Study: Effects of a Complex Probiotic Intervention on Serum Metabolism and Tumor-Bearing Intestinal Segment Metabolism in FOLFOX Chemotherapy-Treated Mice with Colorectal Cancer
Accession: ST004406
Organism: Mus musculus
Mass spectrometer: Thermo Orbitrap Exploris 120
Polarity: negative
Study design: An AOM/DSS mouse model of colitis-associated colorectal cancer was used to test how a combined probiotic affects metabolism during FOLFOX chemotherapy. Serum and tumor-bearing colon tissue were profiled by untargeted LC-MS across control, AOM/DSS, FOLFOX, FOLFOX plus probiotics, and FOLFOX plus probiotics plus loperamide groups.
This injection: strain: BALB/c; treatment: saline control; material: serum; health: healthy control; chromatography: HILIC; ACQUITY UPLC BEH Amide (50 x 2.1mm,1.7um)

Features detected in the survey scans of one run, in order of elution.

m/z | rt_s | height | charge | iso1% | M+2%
165.005 | 220 | 6.3e4 | - | - | -
315.041 | 220 | 5.9e4 | - | - | -
345.068 | 220 | 5.1e4 | - | - | -
683.022 | 220 | 4.2e4 | - | - | -
743.043 | 220 | 3.2e4 | - | - | -
187.061 | 220 | 2.7e4 | - | - | -
637.079 | 221 | 2.4e4 | - | - | -
115.003 | 221 | 4.2e5 | - | - | -
235.953 | 221 | 8.9e4 | - | - | -
495.055 | 221 | 8.6e4 | 1 | 13 | -
661.040 | 221 | 7.4e4 | - | - | -
579.037 | 221 | 5.9e4 | 1 | 26 | -
577.058 | 221 | 5.4e4 | 1 | 21 | -
555.076 | 221 | 4.8e4 | - | - | -
601.019 | 221 | 4.5e4 | - | - | -
167.931 | 221 | 2.7e4 | - | - | -
413.052 | 222 | 9.6e4 | - | - | -
473.073 | 222 | 6.9e4 | - | - | -
391.070 | 222 | 6.4e4 | 1 | 17 | -
331.049 | 222 | 5.8e4 | - | - | -
371.041 | 222 | 3.6e4 | - | - | -
477.118 | 222 | 3.3e4 | - | - | -
559.121 | 222 | 3.2e4 | - | - | -
581.103 | 222 | 3.0e4 | - | - | -
497.034 | 222 | 2.9e4 | - | - | -
519.016 | 222 | 2.9e4 | - | - | -
677.013 | 222 | 2.8e4 | - | - | -
499.100 | 222 | 2.6e4 | - | - | -
641.124 | 222 | 2.4e4 | - | - | -
663.105 | 222 | 2.4e4 | - | - | -
249.046 | 223 | 7.6e4 | - | - | -
309.067 | 223 | 3.2e4 | - | - | -
395.115 | 223 | 2.5e4 | - | - | -
118.050 | 224 | 1.5e6 | 1 | 7 | -
215.032 | 224 | 1.3e5 | - | - | -
367.104 | 224 | 1.1e5 | - | - | -
487.176 | 224 | 8.1e4 | - | - | -
481.007 | 224 | 8.0e4 | - | - | -
668.088 | 224 | 6.7e4 | - | - | -
283.028 | 224 | 4.4e4 | - | - | -
648.172 | 224 | 4.4e4 | - | - | -
563.009 | 224 | 3.8e4 | - | - | -
292.015 | 224 | 2.3e4 | - | - | -
284.098 | 224 | 1.1e6 | 1 | 10 | -
298.113 | 224 | 1.1e6 | 1 | 10 | -
161.045 | 224 | 9.3e5 | - | - | -
127.051 | 224 | 5.7e5 | - | - | -
182.022 | 224 | 5.4e5 | - | - | -
253.008 | 224 | 5.2e5 | 1 | 7 | -
398.119 | 224 | 4.2e5 | 1 | 18 | -
73.029 | 224 | 3.8e5 | - | - | -
164.038 | 224 | 3.4e5 | - | - | -
293.175 | 224 | 3.3e5 | 1 | 16 | -
655.220 | 224 | 3.0e5 | - | - | -
227.064 | 224 | 2.6e5 | - | - | -
135.029 | 224 | 2.5e5 | - | - | -
167.043 | 224 | 2.3e5 | - | - | -
128.035 | 224 | 2.2e5 | - | - | -
195.050 | 224 | 2.2e5 | - | - | -
344.101 | 224 | 2.1e5 | - | - | -
116.071 | 224 | 1.7e5 | - | - | -
154.062 | 224 | 1.6e5 | - | - | -
480.121 | 224 | 1.5e5 | - | - | -
399.004 | 224 | 1.2e5 | - | - | -
339.056 | 224 | 1.1e5 | - | - | -
274.990 | 224 | 1.1e5 | - | - | -
737.224 | 224 | 1.1e5 | - | - | -
173.092 | 224 | 1.0e5 | - | - | -
165.040 | 224 | 1.0e5 | - | - | -
484.166 | 224 | 1.0e5 | - | - | -
146.059 | 224 | 9.6e4 | - | - | -
241.216 | 224 | 9.3e4 | - | - | -
679.181 | 224 | 9.3e4 | - | - | -
203.103 | 224 | 9.0e4 | - | - | -
218.139 | 224 | 8.9e4 | - | - | -
338.097 | 224 | 8.6e4 | - | - | -
200.032 | 224 | 7.9e4 | - | - | -
279.024 | 224 | 7.3e4 | - | - | -
566.169 | 224 | 7.2e4 | - | - | -
129.019 | 224 | 7.2e4 | - | - | -
761.183 | 224 | 7.1e4 | - | - | -
843.186 | 224 | 6.2e4 | - | - | -
420.102 | 224 | 6.0e4 | - | - | -
356.993 | 224 | 5.9e4 | - | - | -
111.020 | 224 | 5.8e4 | - | - | -
152.995 | 224 | 5.7e4 | - | - | -
586.086 | 224 | 5.7e4 | - | - | -
317.001 | 224 | 5.5e4 | - | - | -
202.071 | 224 | 5.4e4 | - | - | -
71.014 | 224 | 5.2e4 | - | - | -
221.154 | 224 | 5.2e4 | - | - | -
234.998 | 224 | 4.8e4 | - | - | -
109.040 | 224 | 4.8e4 | - | - | -
241.043 | 224 | 4.7e4 | - | - | -
504.082 | 224 | 4.4e4 | - | - | -
142.998 | 224 | 4.4e4 | - | - | -
267.024 | 224 | 3.9e4 | - | - | -
588.151 | 224 | 3.8e4 | - | - | -
141.024 | 224 | 3.6e4 | - | - | -
155.046 | 224 | 3.5e4 | - | - | -
115.040 | 224 | 3.4e4 | - | - | -
199.170 | 224 | 3.3e4 | - | - | -
110.024 | 224 | 3.3e4 | - | - | -
125.024 | 224 | 3.3e4 | - | - | -
129.055 | 224 | 3.2e4 | - | - | -
174.992 | 224 | 3.2e4 | - | - | -
105.019 | 224 | 3.0e4 | - | - | -
328.235 | 224 | 2.9e4 | - | - | -
134.047 | 224 | 2.9e4 | - | - | -
360.068 | 224 | 2.8e4 | - | - | -
254.988 | 224 | 2.7e4 | - | - | -
160.061 | 224 | 2.6e4 | - | - | -
214.832 | 224 | 2.6e4 | - | - | -
133.106 | 224 | 2.3e4 | - | - | -
245.113 | 224 | 2.3e4 | - | - | -
313.112 | 225 | 1.4e6 | 1 | 11 | -
573.218 | 225 | 1.4e6 | - | - | -
171.006 | 225 | 1.3e6 | - | - | -
89.024 | 225 | 1.3e6 | 1 | 3 | -
318.095 | 225 | 1.2e6 | - | - | -
272.085 | 225 | 9.8e5 | 1 | 10 | -
256.094 | 225 | 9.8e5 | 1 | 9 | -
302.100 | 225 | 9.2e5 | 1 | 9 | -
428.108 | 225 | 8.9e5 | - | - | -
402.163 | 225 | 7.9e5 | 1 | 15 | -
210.053 | 225 | 7.5e5 | 1 | 8 | -
131.046 | 225 | 5.2e5 | 1 | 7 | -
286.101 | 225 | 5.1e5 | 1 | 9 | -
99.008 | 225 | 4.8e5 | - | - | -
319.089 | 225 | 4.4e5 | - | - | -
228.063 | 225 | 4.2e5 | 1 | 8 | -
101.024 | 225 | 4.0e5 | - | - | -
197.021 | 225 | 3.9e5 | - | - | -
595.199 | 225 | 3.5e5 | - | - | -
187.108 | 225 | 3.0e5 | - | - | -
374.121 | 225 | 2.9e5 | - | - | -
103.040 | 225 | 2.6e5 | - | - | -
103.003 | 225 | 2.3e5 | - | - | -
74.024 | 225 | 2.0e5 | - | - | -
77.054 | 225 | 2.0e5 | - | - | -
192.988 | 225 | 1.6e5 | - | - | -
123.902 | 225 | 1.6e5 | - | - | -
677.202 | 225 | 1.6e5 | - | - | -
88.040 | 225 | 1.5e5 | - | - | -
245.074 | 225 | 1.5e5 | - | - | -
257.042 | 225 | 1.4e5 | - | - | -
597.178 | 225 | 1.4e5 | - | - | -
112.051 | 225 | 1.3e5 | - | - | -
112.985 | 225 | 1.3e5 | - | - | -
231.059 | 225 | 1.2e5 | - | - | -
78.959 | 225 | 1.2e5 | - | - | -
361.137 | 225 | 1.1e5 | - | - | -
113.024 | 225 | 9.9e4 | - | - | -
94.980 | 225 | 9.8e4 | - | - | -
124.040 | 225 | 9.4e4 | - | - | -
297.242 | 225 | 9.4e4 | - | - | -
120.038 | 225 | 9.4e4 | - | - | -
102.027 | 225 | 9.0e4 | - | - | -
78.957 | 225 | 8.7e4 | - | - | -
332.088 | 225 | 8.6e4 | - | - | -
133.014 | 225 | 8.2e4 | - | - | -
375.152 | 225 | 8.0e4 | - | - | -
168.077 | 225 | 7.7e4 | - | - | -
90.009 | 225 | 7.1e4 | - | - | -
224.068 | 225 | 7.0e4 | - | - | -
125.900 | 225 | 7.0e4 | - | - | -
236.105 | 225 | 7.0e4 | - | - | -
243.076 | 225 | 6.9e4 | - | - | -
102.056 | 225 | 6.8e4 | - | - | -
87.008 | 225 | 6.5e4 | - | - | -
98.024 | 225 | 6.0e4 | - | - | -
311.108 | 225 | 5.9e4 | - | - | -
113.035 | 225 | 5.7e4 | - | - | -
305.248 | 225 | 5.6e4 | - | - | -
304.079 | 225 | 5.3e4 | - | - | -
119.034 | 225 | 5.3e4 | - | - | -
683.099 | 225 | 5.1e4 | - | - | -
163.024 | 225 | 4.4e4 | - | - | -
283.255 | 225 | 4.2e4 | - | - | -
75.008 | 225 | 4.1e4 | - | - | -
259.090 | 225 | 4.0e4 | - | - | -
85.029 | 225 | 4.0e4 | - | - | -
185.021 | 225 | 3.6e4 | - | - | -
138.980 | 225 | 3.6e4 | - | - | -
162.982 | 225 | 3.5e4 | - | - | -
159.029 | 225 | 3.1e4 | - | - | -
256.980 | 225 | 2.9e4 | - | - | -
112.040 | 225 | 2.8e4 | - | - | -
271.227 | 225 | 2.8e4 | - | - | -
338.983 | 225 | 2.8e4 | - | - | -
116.035 | 225 | 2.6e4 | - | - | -
222.069 | 225 | 2.5e4 | - | - | -
118.992 | 225 | 2.5e4 | - | - | -
209.045 | 225 | 2.3e4 | - | - | -
137.024 | 225 | 2.3e4 | - | - | -
223.027 | 225 | 2.3e4 | - | - | -
193.035 | 226 | 7.7e5 | 1 | 7 | -
189.012 | 226 | 6.2e5 | 1 | 5 | 9
131.034 | 226 | 5.0e5 | - | - | -
203.028 | 226 | 3.4e5 | - | - | -
299.096 | 226 | 2.3e5 | - | - | -
200.056 | 226 | 1.8e5 | - | - | -
285.070 | 226 | 1.0e5 | - | - | -
258.070 | 226 | 8.8e4 | - | - | -
249.015 | 226 | 8.7e4 | - | - | -
139.001 | 226 | 5.8e4 | - | - | -
478.106 | 226 | 5.0e4 | - | - | -
87.045 | 226 | 3.5e4 | - | - | -
114.019 | 226 | 2.9e4 | - | - | -
246.012 | 226 | 2.6e4 | - | - | -
231.036 | 226 | 2.5e4 | - | - | -
257.938 | 226 | 2.5e4 | - | - | -
390.293 | 226 | 2.3e4 | - | - | -
146.024 | 226 | 2.3e4 | - | - | -
144.028 | 226 | 2.2e4 | - | - | -
188.056 | 226 | 5.7e5 | - | - | -
201.996 | 226 | 2.5e5 | - | - | -
216.023 | 226 | 2.1e5 | - | - | -
278.012 | 226 | 6.3e4 | - | - | -
330.031 | 226 | 4.2e4 | - | - | -
186.038 | 226 | 4.2e4 | - | - | -
221.004 | 226 | 3.6e4 | - | - | -
220.007 | 226 | 3.2e4 | - | - | -
239.039 | 226 | 2.7e4 | - | - | -
121.032 | 227 | 6.3e5 | - | - | -
425.122 | 227 | 5.2e4 | - | - | -
369.081 | 227 | 4.6e4 | - | - | -
311.074 | 227 | 2.4e4 | - | - | -
214.048 | 228 | 7.4e5 | 1 | 5 | -
142.051 | 228 | 8.1e4 | - | - | -
492.990 | 228 | 4.4e4 | - | - | -
146.973 | 228 | 2.6e4 | - | - | -
574.993 | 228 | 2.5e4 | - | - | -
299.025 | 229 | 4.6e4 | - | - | -
296.051 | 229 | 4.3e4 | - | - | -
387.026 | 229 | 4.3e4 | - | - | -
174.040 | 229 | 8.7e5 | - | - | -
404.104 | 230 | 1.7e5 | 1 | 14 | -
256.091 | 230 | 7.2e4 | - | - | -
401.129 | 230 | 5.8e4 | - | - | -
342.139 | 230 | 3.3e4 | - | - | -
160.025 | 230 | 2.9e4 | - | - | -
196.070 | 230 | 2.7e4 | - | - | -
442.079 | 230 | 2.4e4 | - | - | -
131.082 | 231 | 1.1e5 | 1 | 9 | -
278.073 | 231 | 2.6e4 | - | - | -
174.088 | 232 | 3.5e5 | 1 | 6 | -
259.065 | 232 | 1.3e5 | 1 | 8 | -
146.045 | 233 | 5.9e5 | 1 | 6 | -
152.059 | 233 | 5.5e5 | - | - | -
231.023 | 233 | 9.7e4 | - | - | -
237.037 | 233 | 9.2e4 | - | - | -
237.083 | 233 | 7.5e4 | - | - | -
250.030 | 233 | 5.1e4 | - | - | -
256.044 | 233 | 4.4e4 | - | - | -
168.027 | 233 | 3.0e4 | - | - | -
365.058 | 233 | 3.0e4 | - | - | -
332.033 | 233 | 3.0e4 | - | - | -
359.043 | 233 | 2.5e4 | - | - | -
338.047 | 233 | 2.4e4 | - | - | -
146.958 | 233 | 2.3e4 | - | - | -
300.085 | 237 | 3.5e5 | - | - | -
226.048 | 237 | 2.9e5 | - | - | -
167.931 | 238 | 3.2e4 | - | - | -
217.082 | 238 | 2.6e4 | - | - | -
469.029 | 239 | 2.3e4 | - | - | -
239.114 | 240 | 7.6e5 | 1 | 10 | -
324.092 | 240 | 2.1e5 | 1 | 10 | -
278.000 | 240 | 1.1e5 | - | - | -
321.117 | 240 | 9.1e4 | - | - | -
343.099 | 240 | 2.9e4 | - | - | -
386.032 | 241 | 3.2e4 | - | - | -
508.963 | 242 | 3.2e4 | - | - | -
463.011 | 242 | 2.2e4 | - | - | -
355.977 | 243 | 3.1e4 | - | - | -
225.099 | 243 | 3.0e5 | - | - | -
310.076 | 243 | 4.5e4 | - | - | -
344.957 | 243 | 3.2e4 | - | - | -
147.963 | 243 | 3.0e4 | - | - | -
146.959 | 243 | 2.8e4 | - | - | -
146.959 | 243 | 2.5e4 | - | - | -
162.939 | 244 | 3.5e4 | - | - | -
232.978 | 244 | 3.4e4 | - | - | -
426.960 | 244 | 3.3e4 | - | - | -
442.992 | 244 | 2.3e4 | - | - | -
172.957 | 245 | 2.0e5 | - | - | -
313.930 | 245 | 1.6e5 | - | - | -
262.954 | 245 | 3.0e4 | - | - | -
133.014 | 246 | 1.2e6 | - | - | -
288.949 | 246 | 3.9e5 | - | - | -
88.988 | 246 | 1.1e5 | - | - | -
203.067 | 246 | 2.4e4 | - | - | -
141.016 | 247 | 1.7e6 | - | - | -
195.926 | 247 | 1.7e6 | - | - | -
196.931 | 247 | 1.5e6 | - | - | -
336.857 | 247 | 1.2e6 | - | - | -
259.838 | 247 | 1.2e6 | - | - | -
176.916 | 247 | 1.1e6 | - | - | -
456.806 | 247 | 8.7e5 | - | - | -
98.964 | 247 | 6.5e5 | - | - | -
179.882 | 247 | 5.3e5 | - | - | -
472.780 | 247 | 4.4e5 | - | - | -
314.876 | 247 | 4.0e5 | - | - | -
103.040 | 247 | 3.2e5 | - | - | -
292.894 | 247 | 3.2e5 | - | - | -
232.882 | 247 | 3.1e5 | - | - | -
284.267 | 247 | 3.0e5 | 1 | 16 | -
352.831 | 247 | 2.9e5 | - | - | -
280.235 | 247 | 2.7e5 | - | - | -
118.941 | 247 | 2.4e5 | - | - | -
73.029 | 247 | 2.1e5 | - | - | -
79.957 | 247 | 2.0e5 | - | - | -
338.853 | 247 | 1.8e5 | - | - | -
116.071 | 247 | 1.6e5 | - | - | -
218.904 | 247 | 1.6e5 | - | - | -
130.087 | 247 | 1.6e5 | - | - | -
112.051 | 247 | 1.5e5 | - | - | -
88.040 | 247 | 1.3e5 | - | - | -
123.902 | 247 | 1.1e5 | - | - | -
327.232 | 247 | 1.0e5 | - | - | -
251.866 | 247 | 9.6e4 | - | - | -
312.880 | 247 | 9.3e4 | - | - | -
102.056 | 247 | 9.1e4 | - | - | -
269.248 | 247 | 8.9e4 | - | - | -
156.926 | 247 | 8.7e4 | - | - | -
294.886 | 247 | 8.6e4 | - | - | -
112.985 | 247 | 8.1e4 | - | - | -
113.024 | 247 | 7.0e4 | - | - | -
71.014 | 247 | 6.7e4 | - | - | -
131.035 | 247 | 6.5e4 | - | - | -
75.008 | 247 | 6.4e4 | - | - | -
90.009 | 247 | 6.3e4 | - | - | -
147.946 | 247 | 6.0e4 | - | - | -
125.899 | 247 | 5.9e4 | - | - | -
178.963 | 247 | 5.7e4 | - | - | -
283.255 | 247 | 5.1e4 | - | - | -
122.024 | 247 | 4.6e4 | - | - | -
415.305 | 247 | 4.5e4 | - | - | -
115.040 | 247 | 4.1e4 | - | - | -
309.279 | 247 | 3.6e4 | - | - | -
112.040 | 247 | 3.4e4 | - | - | -
223.082 | 247 | 3.3e4 | - | - | -
250.144 | 247 | 3.2e4 | - | - | -
220.178 | 247 | 3.1e4 | - | - | -
125.024 | 247 | 3.1e4 | - | - | -
223.027 | 247 | 2.7e4 | - | - | -
307.263 | 247 | 2.7e4 | - | - | -
158.989 | 247 | 2.4e4 | - | - | -
97.959 | 248 | 5.6e5 | - | - | -
314.859 | 248 | 2.5e5 | - | - | -
176.933 | 248 | 2.4e5 | - | - | -
175.936 | 248 | 2.0e5 | - | - | -
832.626 | 248 | 9.2e4 | - | - | -
94.980 | 248 | 8.7e4 | - | - | -
114.056 | 248 | 7.8e4 | - | - | -
197.884 | 248 | 7.3e4 | - | - | -
267.232 | 248 | 5.4e4 | - | - | -
643.088 | 248 | 5.3e4 | - | - | -
128.035 | 248 | 4.6e4 | - | - | -
119.035 | 248 | 4.6e4 | - | - | -
254.220 | 248 | 4.0e4 | - | - | -
87.008 | 248 | 4.0e4 | - | - | -
134.047 | 248 | 3.7e4 | - | - | -
133.106 | 248 | 3.4e4 | - | - | -
134.915 | 248 | 3.4e4 | - | - | -
299.258 | 248 | 2.7e4 | - | - | -
116.035 | 248 | 2.7e4 | - | - | -
103.956 | 248 | 2.7e4 | - | - | -
89.024 | 249 | 1.4e6 | 1 | 5 | -
196.884 | 249 | 7.1e5 | - | - | -
330.891 | 249 | 4.0e5 | - | - | -
254.910 | 249 | 3.8e5 | - | - | -
304.981 | 249 | 3.3e5 | - | - | -
158.993 | 249 | 2.8e5 | 1 | 9 | -
274.103 | 249 | 2.2e5 | - | - | -
358.838 | 249 | 1.2e5 | - | - | -
374.813 | 249 | 8.2e4 | - | - | -
494.762 | 249 | 7.0e4 | - | - | -
103.003 | 249 | 6.6e4 | - | - | -
111.020 | 249 | 5.6e4 | - | - | -
162.048 | 249 | 5.2e4 | - | - | -
356.887 | 249 | 5.1e4 | - | - | -
228.910 | 249 | 4.6e4 | - | - | -
171.102 | 249 | 3.9e4 | - | - | -
149.944 | 249 | 2.9e4 | - | - | -
286.971 | 249 | 2.7e4 | - | - | -
110.024 | 249 | 2.5e4 | - | - | -
130.050 | 249 | 2.4e4 | - | - | -
269.942 | 250 | 6.1e5 | - | - | -
348.915 | 250 | 5.8e5 | 1 | 19 | -
312.855 | 250 | 4.5e5 | - | - | -
253.913 | 250 | 3.8e5 | - | - | -
270.924 | 250 | 3.4e5 | - | - | -
310.854 | 250 | 3.3e5 | - | - | -
309.855 | 250 | 3.2e5 | - | - | -
306.856 | 250 | 3.1e5 | - | - | -
312.985 | 250 | 2.9e5 | - | - | -
271.938 | 250 | 2.8e5 | 1 | 13 | -
390.832 | 250 | 2.1e5 | - | - | -
240.870 | 250 | 2.0e5 | - | - | -
